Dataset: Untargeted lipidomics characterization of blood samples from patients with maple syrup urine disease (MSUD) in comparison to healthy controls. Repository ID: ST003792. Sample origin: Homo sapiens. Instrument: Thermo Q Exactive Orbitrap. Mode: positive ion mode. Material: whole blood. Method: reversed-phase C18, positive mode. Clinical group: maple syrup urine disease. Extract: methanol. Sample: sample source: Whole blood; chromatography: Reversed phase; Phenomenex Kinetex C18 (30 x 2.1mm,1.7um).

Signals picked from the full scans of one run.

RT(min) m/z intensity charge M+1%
3.33 664.659 1.3e6 1 48
3.33 900.740 1.2e6 1 60
3.33 647.576 8.4e5 - -
3.33 886.750 5.1e5 1 46
3.33 699.594 4.3e5 - -
3.33 884.742 3.3e5 - -
3.36 663.570 3.1e6 1 49
3.36 710.628 2.5e6 - -
3.36 864.762 3.9e5 1 54
3.36 760.642 3.0e5 - -
3.38 678.675 4.1e6 1 49
3.38 383.330 2.0e6 - -
3.38 890.778 1.1e6 1 58
3.38 660.664 8.6e5 1 49
3.38 921.311 5.2e5 1 87
3.38 862.748 4.8e5 1 54
3.38 812.675 3.7e5 - -
3.38 916.794 3.3e5 - -
3.38 786.658 2.7e5 - -
3.40 762.659 2.2e6 - -
3.40 788.674 1.5e6 1 51
3.40 888.764 1.0e6 1 60
3.40 838.689 4.2e5 - -
3.40 914.779 3.2e5 1 62
3.42 814.690 2.9e6 - -
3.42 682.613 5.3e5 - -
3.42 902.754 3.7e5 - -
3.44 816.706 1.6e7 1 57
3.44 790.691 1.1e7 1 53
3.44 840.706 2.0e6 1 62
3.44 866.721 1.3e6 - -
3.44 753.674 3.4e5 - -
3.44 805.706 3.2e5 - -
3.46 740.675 1.7e7 1 50
3.46 842.721 6.7e6 1 62
3.46 892.737 1.6e6 1 69
3.46 778.690 8.0e5 1 56
3.46 771.645 4.4e5 - -
3.46 467.409 3.2e5 - -
3.48 792.706 5.4e7 1 55
3.48 818.721 4.5e7 1 58
3.48 766.690 2.3e7 - -
3.48 868.737 8.0e6 1 63
3.48 918.753 1.6e6 - -
3.48 754.691 1.1e6 1 46
3.48 944.767 1.1e6 - -
3.48 876.801 9.1e5 - -
3.48 830.722 4.7e5 1 70
3.48 519.440 3.2e5 - -
3.51 844.737 3.0e7 1 58
3.51 894.753 7.7e6 1 64
3.51 920.768 5.8e6 1 66
3.51 806.721 2.1e6 1 58
3.51 781.708 8.3e5 - -
3.51 882.755 3.6e5 1 72
3.53 821.740 5.3e7 - -
3.53 795.725 3.7e7 1 30
3.53 870.752 3.2e7 1 61
3.53 896.768 2.6e7 1 62
3.53 768.705 1.6e7 1 54
3.53 858.753 2.6e6 1 61
3.53 946.783 1.9e6 - -
3.53 832.737 1.7e6 1 69
3.53 521.456 6.7e5 1 42
3.53 911.782 6.4e5 - -
3.53 495.440 5.6e5 1 29
3.53 940.827 4.5e5 - -
3.53 799.675 3.9e5 - -
3.53 966.846 3.8e5 - -
3.55 872.768 1.4e8 1 61
3.55 846.752 8.6e7 1 59
3.55 922.783 1.2e7 1 64
3.55 834.753 5.6e6 1 61
3.55 942.846 2.3e6 1 65
3.55 913.796 2.0e6 - -
3.55 948.798 1.7e6 - -
3.55 956.861 1.6e6 1 70
3.55 930.845 1.4e6 1 54
3.55 419.315 1.2e6 1 31
3.55 884.768 1.0e6 1 75
3.55 877.720 1.0e6 1 48
3.55 893.698 9.0e5 - -
3.55 783.725 8.1e5 - -
3.55 939.810 5.3e5 - -
3.55 482.405 3.7e5 1 34
3.55 570.457 3.4e5 1 37
3.55 982.878 3.3e5 - -
3.55 573.486 3.2e5 - -
3.55 526.431 3.2e5 - -
3.55 520.435 3.0e5 - -
3.55 614.483 2.7e5 - -
3.57 849.771 8.9e7 - -
3.57 822.751 8.4e7 1 56
3.57 899.786 2.3e7 - -
3.57 924.797 1.1e7 1 63
3.57 918.844 3.5e6 1 71
3.57 861.771 3.0e6 - -
3.57 932.861 2.7e6 1 59
3.57 886.782 2.5e6 1 64
3.57 892.829 2.2e6 1 70
3.57 153.139 1.9e6 1 10
3.57 130.159 1.8e6 1 9
3.57 575.502 1.6e6 1 43
3.57 478.389 1.5e6 1 37
3.57 549.487 1.2e6 1 36
3.57 492.404 9.9e5 1 36
3.57 869.696 9.4e5 - -
3.57 211.193 8.2e5 1 11
3.57 169.170 7.4e5 1 14
3.57 183.186 6.2e5 - -
3.57 523.471 5.8e5 1 31
3.57 853.723 5.1e5 1 69
3.57 506.420 3.6e5 1 31
3.57 167.154 3.2e5 - -
3.57 284.972 3.1e5 - -
3.57 149.023 2.9e5 - -
3.57 152.143 2.8e5 - -
3.59 875.786 1.1e8 - -
3.59 900.798 4.3e7 1 62
3.59 691.620 5.7e6 - -
3.59 836.767 4.8e6 1 58
3.59 863.786 3.7e6 1 73
3.59 944.861 2.9e6 1 69
3.59 915.810 2.0e6 - -
3.59 958.876 2.0e6 1 69
3.59 515.424 1.2e6 1 34
3.59 810.750 1.2e6 1 50
3.59 895.713 1.1e6 - -
3.59 951.818 8.7e5 1 92
3.59 601.518 8.2e5 1 39
3.59 879.738 7.0e5 - -
3.59 970.875 6.0e5 - -
3.59 551.502 5.8e5 1 41
3.59 941.829 5.3e5 - -
3.59 984.889 3.5e5 - -
3.61 850.782 8.1e7 1 57
3.61 369.351 2.8e7 1 30
3.61 666.617 2.5e7 1 48
3.61 1317.210 3.3e6 1 35
3.61 577.518 2.6e6 1 36
3.61 946.876 2.6e6 1 59
3.61 888.799 2.5e6 1 85
3.61 225.209 1.6e6 1 11
3.61 917.826 1.4e6 - -
3.61 501.408 1.3e6 1 32
3.61 961.896 1.2e6 - -
3.61 239.224 9.9e5 1 8
3.61 487.392 7.9e5 1 24
3.61 897.727 7.5e5 - -
3.61 603.534 7.4e5 1 47
3.61 529.439 7.3e5 1 42
3.61 155.154 4.2e5 - -
3.61 972.892 3.8e5 1 78
3.61 161.132 3.6e5 - -
3.61 1291.194 3.6e5 1 74
3.61 543.455 3.3e5 1 27
3.61 147.117 3.1e5 - -
3.63 902.813 3.0e7 1 64
3.63 878.809 2.6e7 1 44
3.63 890.815 2.7e6 1 69
3.63 881.756 4.5e5 - -
3.65 1319.230 2.5e6 1 90
3.65 931.850 9.7e5 - -
3.69 256.263 9.4e5 1 17
3.69 284.295 5.9e5 - -
3.69 429.372 3.7e5 1 32
3.72 338.341 3.8e5 1 24
4.77 161.045 4.6e5 1 7
4.77 323.097 2.8e5 1 13
4.79 345.079 7.7e5 1 12
4.79 263.170 4.1e5 1 15
4.79 244.140 3.8e5 1 13
4.79 203.113 3.7e5 - -
4.79 184.082 3.3e5 - -
4.79 132.138 3.3e5 1 8
4.79 199.001 3.0e5 - -
4.79 261.181 3.0e5 - -
4.85 277.176 1.8e6 - -
